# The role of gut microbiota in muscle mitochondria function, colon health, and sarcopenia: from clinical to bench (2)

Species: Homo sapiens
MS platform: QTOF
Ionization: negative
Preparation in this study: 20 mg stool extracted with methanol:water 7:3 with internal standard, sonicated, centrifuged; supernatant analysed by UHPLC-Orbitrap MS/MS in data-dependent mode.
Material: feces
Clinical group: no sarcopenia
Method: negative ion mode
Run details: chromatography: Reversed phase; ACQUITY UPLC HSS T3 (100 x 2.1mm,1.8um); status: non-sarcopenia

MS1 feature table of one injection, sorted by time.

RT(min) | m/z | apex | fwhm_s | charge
6.86 | 571.217 | 6.0e2 | 5 | -
6.86 | 441.239 | 5.6e2 | 3 | -
6.86 | 364.938 | 3.1e2 | 5 | -
6.87 | 572.114 | 1.1e3 | 5 | -
6.87 | 534.141 | 7.6e2 | 6 | -
6.87 | 405.263 | 7.2e2 | 4 | -
6.87 | 877.511 | 5.6e2 | 2 | -
6.88 | 468.258 | 1.0e3 | 4 | -
6.88 | 82.954 | 6.4e2 | 49 | -
6.88 | 145.865 | 4.6e2 | 32 | -
6.88 | 480.278 | 4.6e2 | 3 | -
6.88 | 161.914 | 3.6e2 | 4 | -
6.88 | 493.292 | 3.5e2 | 6 | -
6.88 | 191.857 | 3.0e2 | 5 | -
6.89 | 505.248 | 1.1e3 | 5 | -
6.89 | 589.189 | 1.0e3 | 4 | 1
6.89 | 853.520 | 6.9e2 | 3 | -
6.89 | 533.148 | 3.7e2 | 4 | -
6.89 | 467.277 | 3.0e2 | 2 | -
6.89 | 489.204 | 3.0e2 | 2 | -
6.89 | 528.279 | 3.0e2 | 2 | -
6.90 | 555.239 | 6.2e2 | 4 | -
6.91 | 799.569 | 7.6e2 | 5 | 1
6.91 | 115.921 | 6.6e2 | 5 | -
6.91 | 410.288 | 4.2e2 | 4 | -
6.91 | 493.260 | 1.2e3 | 5 | -
6.91 | 916.506 | 8.3e2 | 5 | 1
6.91 | 135.895 | 4.3e2 | 7 | -
6.92 | 479.299 | 5.8e2 | 3 | -
6.92 | 879.525 | 5.1e2 | 5 | -
6.93 | 489.282 | 8.6e2 | 4 | -
6.93 | 467.234 | 5.3e2 | 5 | -
6.93 | 503.267 | 4.8e2 | 6 | -
6.94 | 878.573 | 5.6e2 | 2 | -
6.94 | 197.962 | 2.8e2 | 4 | -
6.95 | 178.834 | 5.2e2 | 69 | -
6.96 | 568.252 | 8.9e2 | 3 | -
6.96 | 920.552 | 7.5e2 | 2 | 1
6.96 | 919.599 | 6.8e2 | 2 | 1
6.96 | 562.298 | 6.3e2 | 2 | -
6.96 | 609.146 | 5.4e2 | 2 | -
6.96 | 611.144 | 4.3e2 | 2 | -
6.96 | 193.815 | 3.2e2 | 4 | -
6.96 | 237.185 | 3.0e2 | 2 | -
6.96 | 506.263 | 1.1e3 | 4 | 1
6.96 | 530.308 | 7.7e2 | 3 | -
6.96 | 110.984 | 3.2e2 | 4 | -
6.96 | 612.243 | 3.2e2 | 2 | -
6.97 | 465.318 | 5.3e2 | 3 | -
6.98 | 768.861 | 2.8e2 | 2 | -
6.98 | 143.991 | 2.7e2 | 3 | -
6.99 | 143.108 | 9.9e2 | 4 | -
6.99 | 203.832 | 3.9e2 | 7 | -
7.00 | 223.840 | 5.8e2 | 5 | -
7.00 | 327.051 | 4.9e2 | 3 | -
7.01 | 195.933 | 6.6e2 | 5 | -
7.01 | 285.206 | 3.0e2 | 2 | -
7.01 | 417.321 | 9.3e2 | 8 | -
7.01 | 155.144 | 7.5e2 | 25 | -
7.01 | 199.902 | 4.3e2 | 3 | -
7.01 | 194.956 | 3.8e2 | 6 | -
7.01 | 211.000 | 3.2e2 | 4 | -
7.01 | 224.825 | 2.8e2 | 9 | -
7.02 | 101.002 | 3.8e2 | 4 | -
7.02 | 405.263 | 2.6e2 | 2 | -
7.03 | 259.816 | 1.0e3 | 8 | -
7.03 | 591.316 | 1.0e3 | 3 | -
7.03 | 590.304 | 5.0e2 | 6 | -
7.03 | 197.930 | 2.7e2 | 2 | -
7.04 | 173.013 | 3.3e2 | 3 | -
7.05 | 269.175 | 3.5e2 | 5 | -
7.06 | 193.816 | 3.4e2 | 27 | -
7.07 | 805.557 | 1.2e3 | 3 | 1
7.07 | 573.194 | 6.8e2 | 4 | -
7.07 | 555.222 | 6.6e2 | 3 | -
7.07 | 556.120 | 6.3e2 | 4 | -
7.07 | 135.895 | 4.9e2 | 5 | -
7.07 | 539.245 | 4.0e2 | 4 | -
7.08 | 487.271 | 1.0e3 | 5 | 1
7.08 | 511.233 | 8.4e2 | 4 | -
7.08 | 607.455 | 5.0e2 | 3 | -
7.08 | 487.318 | 4.9e2 | 6 | -
7.08 | 549.272 | 4.7e2 | 3 | -
7.08 | 115.921 | 3.5e2 | 10 | -
7.09 | 201.802 | 7.5e2 | 59 | -
7.09 | 528.203 | 3.1e2 | 4 | -
7.09 | 364.937 | 2.6e2 | 7 | -
7.10 | 473.286 | 1.0e3 | 5 | 1
7.10 | 552.247 | 3.6e2 | 4 | -
7.10 | 493.292 | 3.1e2 | 12 | -
7.11 | 768.861 | 3.4e2 | 12 | -
7.13 | 417.263 | 3.3e2 | 2 | -
7.14 | 511.362 | 4.1e2 | 4 | -
7.14 | 191.857 | 3.5e2 | 4 | -
7.15 | 279.613 | 4.6e2 | 10 | -
7.15 | 511.302 | 4.4e2 | 2 | -
7.15 | 223.840 | 4.0e2 | 19 | -
7.16 | 654.310 | 7.1e2 | 3 | -
7.16 | 236.104 | 4.3e2 | 3 | -
7.16 | 356.171 | 3.7e2 | 3 | -
7.17 | 627.293 | 6.2e2 | 3 | -
7.17 | 221.154 | 3.5e2 | 2 | -
7.17 | 217.850 | 3.1e2 | 2 | -
7.18 | 155.865 | 7.3e2 | 15 | -
7.18 | 224.826 | 3.6e2 | 18 | -
7.18 | 499.916 | 3.1e2 | 3 | -
7.19 | 529.283 | 3.7e2 | 2 | -
7.19 | 558.331 | 3.5e2 | 3 | -
7.21 | 267.123 | 1.1e3 | 3 | -
7.21 | 100.926 | 4.0e2 | 12 | -
7.21 | 211.000 | 4.1e2 | 12 | -
7.21 | 770.860 | 2.7e2 | 4 | -
7.22 | 222.831 | 3.7e2 | 18 | -
7.25 | 554.346 | 8.0e2 | 3 | 1
7.26 | 427.215 | 1.1e3 | 5 | -
7.26 | 194.928 | 6.6e2 | 49 | -
7.26 | 206.975 | 3.7e2 | 9 | -
7.26 | 200.904 | 3.0e2 | 6 | -
7.26 | 101.002 | 2.8e2 | 3 | -
7.27 | 199.902 | 5.9e2 | 20 | -
7.27 | 182.930 | 3.9e2 | 16 | -
7.28 | 216.168 | 8.4e2 | 23 | -
7.29 | 198.907 | 7.4e2 | 36 | -
7.29 | 499.916 | 3.0e2 | 2 | -
7.29 | 470.275 | 2.8e2 | 3 | -
7.30 | 311.222 | 9.7e2 | 4 | -
7.30 | 260.946 | 3.6e2 | 13 | -
7.30 | 240.924 | 3.2e2 | 11 | -
7.30 | 300.142 | 2.8e2 | 4 | -
7.31 | 247.892 | 3.9e2 | 14 | -
7.31 | 258.819 | 3.1e2 | 4 | -
7.31 | 218.006 | 2.8e2 | 15 | -
7.32 | 143.991 | 3.9e2 | 18 | -
7.33 | 214.152 | 2.8e2 | 6 | -
7.34 | 192.958 | 9.5e2 | 59 | -
7.34 | 279.768 | 2.7e2 | 4 | -
7.36 | 529.867 | 2.8e2 | 4 | -
7.36 | 313.237 | 1.1e3 | 3 | -
7.36 | 222.830 | 3.8e2 | 8 | -
7.36 | 220.872 | 3.3e2 | 5 | -
7.38 | 389.269 | 7.4e2 | 4 | -
7.38 | 201.834 | 5.1e2 | 32 | -
7.38 | 493.290 | 3.0e2 | 6 | -
7.39 | 768.862 | 2.5e2 | 3 | -
7.41 | 465.317 | 6.0e2 | 5 | -
7.41 | 173.013 | 4.2e2 | 58 | -
7.41 | 211.000 | 3.3e2 | 3 | -
7.41 | 983.990 | 4.1e2 | 298 | -
7.42 | 195.933 | 8.8e2 | 22 | -
7.43 | 191.858 | 4.0e2 | 21 | -
7.45 | 770.861 | 3.1e2 | 9 | -
7.45 | 634.887 | 3.0e2 | 11 | -
7.45 | 650.866 | 2.8e2 | 4 | -
7.46 | 506.347 | 4.6e2 | 2 | -
7.47 | 473.287 | 6.6e2 | 5 | -
7.47 | 511.234 | 4.9e2 | 3 | -
7.47 | 549.273 | 3.1e2 | 2 | -
7.47 | 293.174 | 3.1e2 | 4 | -
7.48 | 487.271 | 7.2e2 | 4 | -
7.48 | 539.244 | 5.8e2 | 3 | -
7.48 | 805.558 | 5.7e2 | 2 | -
7.48 | 573.195 | 5.1e2 | 3 | -
7.48 | 197.963 | 3.6e2 | 7 | -
7.48 | 552.246 | 2.7e2 | 2 | -
7.49 | 449.240 | 1.0e3 | 4 | -
7.50 | 117.020 | 4.1e2 | 42 | -
7.50 | 161.914 | 3.5e2 | 6 | -
7.50 | 779.543 | 7.4e2 | 2 | -
7.50 | 474.246 | 6.1e2 | 3 | -
7.50 | 447.226 | 4.0e2 | 3 | -
7.50 | 279.767 | 2.9e2 | 5 | -
7.50 | 211.000 | 2.9e2 | 5 | -
7.51 | 395.188 | 7.6e2 | 5 | -
7.51 | 471.271 | 5.8e2 | 2 | -
7.51 | 550.111 | 5.2e2 | 2 | -
7.51 | 313.237 | 2.9e2 | 2 | -
7.52 | 493.292 | 3.6e2 | 15 | -
7.52 | 189.861 | 3.3e2 | 2 | -
7.54 | 500.911 | 2.5e2 | 3 | -
7.55 | 171.104 | 3.1e2 | 8 | -
7.56 | 201.905 | 2.6e2 | 3 | -
7.57 | 437.240 | 9.9e2 | 3 | -
7.57 | 243.843 | 3.9e2 | 3 | -
7.57 | 211.133 | 3.9e2 | 4 | -
7.58 | 437.341 | 7.5e2 | 3 | -
7.58 | 374.244 | 7.2e2 | 2 | -
7.58 | 182.930 | 5.4e2 | 30 | -
7.58 | 499.332 | 4.1e2 | 2 | -
7.58 | 194.955 | 4.0e2 | 50 | -
7.58 | 434.264 | 3.8e2 | 2 | -
7.59 | 521.250 | 5.9e2 | 3 | -
7.60 | 195.139 | 6.6e2 | 3 | -
7.60 | 548.269 | 5.2e2 | 2 | -
7.60 | 222.830 | 3.2e2 | 12 | -
7.60 | 529.867 | 2.9e2 | 6 | -
7.60 | 169.159 | 7.0e2 | 40 | -
7.60 | 545.294 | 6.7e2 | 3 | -
7.60 | 515.336 | 5.6e2 | 3 | -
7.61 | 218.006 | 2.6e2 | 3 | -
7.62 | 141.017 | 1.2e3 | 59 | -
7.62 | 260.946 | 3.9e2 | 6 | -
7.62 | 224.826 | 2.6e2 | 4 | -
7.63 | 201.025 | 7.8e2 | 61 | -
7.64 | 193.816 | 3.1e2 | 9 | -
7.64 | 650.865 | 2.8e2 | 9 | -
7.64 | 981.016 | 2.7e2 | 4 | -
7.65 | 201.834 | 3.9e2 | 27 | -
7.66 | 176.837 | 4.6e2 | 75 | -
7.66 | 284.930 | 3.1e2 | 6 | -
7.67 | 501.321 | 4.8e2 | 2 | -
7.67 | 634.888 | 4.2e2 | 16 | -
7.68 | 738.352 | 4.0e2 | 2 | -
7.68 | 189.861 | 3.6e2 | 23 | -
7.69 | 119.947 | 4.8e2 | 66 | -
7.69 | 711.334 | 4.7e2 | 2 | -
7.69 | 735.378 | 4.1e2 | 2 | -
7.69 | 675.358 | 3.8e2 | 2 | -
7.70 | 526.313 | 5.9e2 | 3 | -
7.70 | 529.287 | 3.1e2 | 2 | -
7.70 | 277.771 | 3.2e2 | 2 | -
7.71 | 191.858 | 3.8e2 | 23 | -
7.72 | 193.815 | 3.4e2 | 5 | -
7.72 | 218.006 | 3.1e2 | 7 | -
7.73 | 59.015 | 1.1e3 | 14 | -
7.73 | 240.924 | 3.5e2 | 31 | -
7.74 | 349.214 | 7.1e2 | 3 | -
7.74 | 376.233 | 6.2e2 | 2 | -
7.74 | 243.790 | 5.5e2 | 71 | -
7.74 | 260.946 | 4.4e2 | 23 | -
7.75 | 499.330 | 7.6e2 | 3 | -
7.75 | 500.335 | 4.3e2 | 2 | -
7.75 | 293.175 | 3.9e2 | 2 | -
7.75 | 143.991 | 4.1e2 | 11 | -
7.75 | 472.312 | 3.6e2 | 2 | -
7.75 | 97.932 | 3.3e2 | 4 | -
7.75 | 449.325 | 2.9e2 | 3 | -
7.76 | 650.866 | 2.8e2 | 7 | -
7.77 | 474.261 | 6.4e2 | 2 | -
7.77 | 509.256 | 4.0e2 | 6 | -
7.77 | 279.767 | 3.3e2 | 15 | -
7.78 | 493.356 | 1.1e3 | 4 | -
7.78 | 494.361 | 7.0e2 | 3 | -
7.78 | 145.865 | 5.0e2 | 81 | -
7.80 | 230.184 | 7.0e2 | 29 | -
7.80 | 311.222 | 3.2e2 | 6 | -
7.80 | 195.773 | 2.9e2 | 4 | -
7.82 | 101.002 | 4.0e2 | 45 | -
7.84 | 241.793 | 7.3e2 | 50 | -
7.84 | 349.214 | 4.7e2 | 2 | -
7.85 | 171.104 | 4.0e2 | 22 | -
7.85 | 270.974 | 3.7e2 | 56 | -
7.85 | 277.769 | 3.2e2 | 12 | -
7.85 | 210.999 | 2.7e2 | 4 | -
7.85 | 389.268 | 1.0e3 | 3 | -
7.86 | 201.905 | 4.3e2 | 15 | -
7.89 | 284.931 | 2.7e2 | 5 | -
7.90 | 497.292 | 4.2e2 | 10 | -
7.90 | 465.303 | 3.0e2 | 6 | -
7.90 | 197.929 | 2.9e2 | 5 | -
7.90 | 650.865 | 2.5e2 | 5 | -
7.91 | 143.991 | 3.2e2 | 11 | -
7.94 | 427.177 | 3.9e2 | 4 | -
7.95 | 473.217 | 4.4e2 | 2 | -
7.95 | 222.830 | 4.2e2 | 3 | -
7.95 | 210.999 | 2.9e2 | 5 | -
7.96 | 311.182 | 2.4e2 | 4 | -
7.98 | 465.303 | 3.2e2 | 6 | -
7.99 | 538.199 | 5.7e2 | 3 | -
7.99 | 523.239 | 4.7e2 | 3 | -
7.99 | 241.216 | 3.3e2 | 3 | -
8.01 | 450.261 | 8.5e2 | 4 | -
8.02 | 102.924 | 3.6e2 | 9 | -
8.02 | 500.913 | 2.6e2 | 8 | -
8.03 | 199.902 | 7.5e2 | 32 | -
8.03 | 194.956 | 2.8e2 | 5 | -
8.03 | 255.196 | 2.6e2 | 5 | -
8.04 | 279.767 | 3.1e2 | 10 | -
8.05 | 183.175 | 5.1e2 | 50 | -
8.06 | 117.019 | 2.8e2 | 3 | -
8.07 | 189.861 | 3.4e2 | 8 | -
8.08 | 487.271 | 6.7e2 | 7 | -
8.08 | 770.860 | 2.7e2 | 12 | -
8.09 | 539.244 | 6.6e2 | 5 | -
8.09 | 555.221 | 5.5e2 | 6 | -
8.09 | 449.242 | 1.1e3 | 6 | 1
8.09 | 556.120 | 5.3e2 | 5 | -
8.09 | 511.234 | 4.6e2 | 6 | -
8.09 | 60.988 | 3.2e2 | 6 | -
8.11 | 573.194 | 1.2e3 | 6 | 1
8.11 | 218.876 | 1.1e3 | 11 | -
8.11 | 170.888 | 8.6e2 | 4 | -
8.11 | 884.517 | 6.0e2 | 4 | -
8.11 | 172.884 | 5.9e2 | 11 | -
8.11 | 821.531 | 5.1e2 | 2 | -
8.11 | 216.854 | 4.3e2 | 14 | -
8.11 | 98.957 | 3.0e2 | 6 | -
8.11 | 101.925 | 2.8e2 | 7 | -
8.12 | 284.931 | 3.7e2 | 12 | -
8.12 | 493.292 | 3.7e2 | 25 | -
8.14 | 576.187 | 9.4e2 | 2 | -
8.15 | 241.217 | 7.3e2 | 3 | -
8.15 | 523.239 | 5.7e2 | 3 | -
8.15 | 531.201 | 3.6e2 | 6 | -
8.16 | 538.186 | 8.5e2 | 3 | -
8.16 | 117.020 | 3.5e2 | 7 | -
8.16 | 770.860 | 3.0e2 | 6 | -
8.17 | 473.287 | 8.0e2 | 4 | -
8.19 | 222.952 | 1.2e3 | 10 | -
8.19 | 740.368 | 5.5e2 | 3 | -
8.19 | 160.935 | 3.8e2 | 9 | -
8.20 | 219.845 | 9.6e2 | 9 | -
8.20 | 713.349 | 5.0e2 | 3 | -
8.20 | 101.002 | 4.2e2 | 9 | -
8.20 | 98.957 | 3.8e2 | 6 | -
8.20 | 159.939 | 3.3e2 | 3 | -
8.21 | 315.253 | 4.9e2 | 7 | -
8.21 | 143.991 | 2.6e2 | 6 | -
8.22 | 309.206 | 1.0e3 | 4 | -
8.23 | 343.045 | 4.2e2 | 5 | -
8.23 | 201.905 | 3.4e2 | 8 | -
8.23 | 260.946 | 2.9e2 | 3 | -
8.24 | 255.821 | 9.3e2 | 8 | -
8.24 | 199.902 | 6.3e2 | 6 | -
8.24 | 259.815 | 3.0e2 | 7 | -
8.24 | 173.013 | 2.9e2 | 2 | -
8.24 | 192.958 | 6.9e2 | 10 | -
8.24 | 195.933 | 6.8e2 | 9 | -
8.24 | 201.025 | 6.4e2 | 12 | -
8.24 | 119.947 | 3.8e2 | 4 | -
8.24 | 277.769 | 2.9e2 | 7 | -
8.25 | 257.819 | 8.9e2 | 10 | -
8.25 | 221.842 | 5.9e2 | 9 | -
8.25 | 285.207 | 5.8e2 | 3 | -
8.25 | 198.907 | 5.2e2 | 8 | -
8.25 | 102.924 | 3.4e2 | 2 | -
8.25 | 186.158 | 3.3e2 | 4 | -
8.25 | 270.974 | 3.0e2 | 2 | -
8.26 | 495.367 | 4.5e2 | 2 | -
8.26 | 197.962 | 4.2e2 | 36 | -
8.27 | 199.170 | 4.6e2 | 9 | -
8.27 | 471.323 | 2.7e2 | 2 | -
8.29 | 449.243 | 7.4e2 | 3 | -
8.29 | 473.287 | 6.6e2 | 3 | -
8.29 | 434.265 | 3.9e2 | 2 | -
8.29 | 487.271 | 3.4e2 | 2 | -
8.29 | 451.240 | 3.2e2 | 2 | -
8.29 | 573.194 | 3.1e2 | 3 | -
8.31 | 449.289 | 5.8e2 | 3 | -
8.32 | 389.269 | 1.2e3 | 3 | -
8.32 | 452.264 | 5.8e2 | 2 | -
8.32 | 425.244 | 4.5e2 | 2 | -
8.32 | 183.140 | 2.8e2 | 3 | -
8.34 | 101.925 | 3.0e2 | 7 | -
8.34 | 896.664 | 1.1e3 | 3 | 1
8.34 | 895.659 | 1.1e3 | 3 | -
8.34 | 171.139 | 8.3e2 | 5 | -
8.34 | 518.338 | 8.2e2 | 5 | -
8.34 | 534.266 | 7.3e2 | 4 | 1
8.34 | 599.174 | 4.9e2 | 3 | -
8.34 | 556.287 | 3.6e2 | 4 | -
8.34 | 600.274 | 3.4e2 | 4 | -
8.34 | 538.352 | 3.2e2 | 2 | -
8.34 | 493.291 | 2.7e2 | 5 | -
8.35 | 435.330 | 1.2e3 | 4 | -
8.35 | 534.302 | 9.8e2 | 4 | 1
8.35 | 494.294 | 7.6e2 | 5 | -
8.35 | 315.253 | 7.3e2 | 4 | -
8.35 | 597.176 | 5.7e2 | 3 | -
8.35 | 495.299 | 4.4e2 | 5 | -
8.35 | 500.911 | 3.2e2 | 7 | -
8.35 | 496.293 | 2.8e2 | 4 | -
8.36 | 498.324 | 6.5e2 | 3 | -
8.36 | 519.343 | 5.3e2 | 5 | -
8.36 | 576.253 | 5.0e2 | 5 | -
8.36 | 956.670 | 4.1e2 | 2 | -
8.38 | 578.345 | 1.0e3 | 4 | 1
8.38 | 581.319 | 8.7e2 | 4 | -
8.39 | 554.300 | 4.4e2 | 4 | -
8.39 | 495.367 | 3.7e2 | 4 | -
8.39 | 485.324 | 9.5e2 | 3 | 1
8.39 | 117.019 | 3.1e2 | 5 | -
8.40 | 551.303 | 1.1e3 | 7 | -
8.40 | 270.974 | 3.0e2 | 12 | -
8.42 | 195.933 | 4.9e2 | 34 | -
8.42 | 476.276 | 3.4e2 | 4 | -
8.43 | 216.880 | 1.1e3 | 37 | -
8.43 | 552.306 | 4.0e2 | 6 | -
8.44 | 255.821 | 8.9e2 | 13 | -
8.44 | 186.158 | 3.0e2 | 5 | -
8.44 | 194.927 | 2.8e2 | 2 | -
8.44 | 191.857 | 2.4e2 | 4 | -
8.46 | 219.845 | 8.4e2 | 16 | -
8.46 | 221.843 | 4.5e2 | 20 | -
8.47 | 255.196 | 3.5e2 | 7 | -
8.48 | 452.277 | 4.7e2 | 2 | -
8.48 | 512.321 | 4.3e2 | 3 | -
8.49 | 485.301 | 7.9e2 | 3 | -
8.49 | 160.935 | 4.9e2 | 15 | -
8.49 | 145.865 | 4.3e2 | 7 | -
8.49 | 102.924 | 3.1e2 | 8 | -
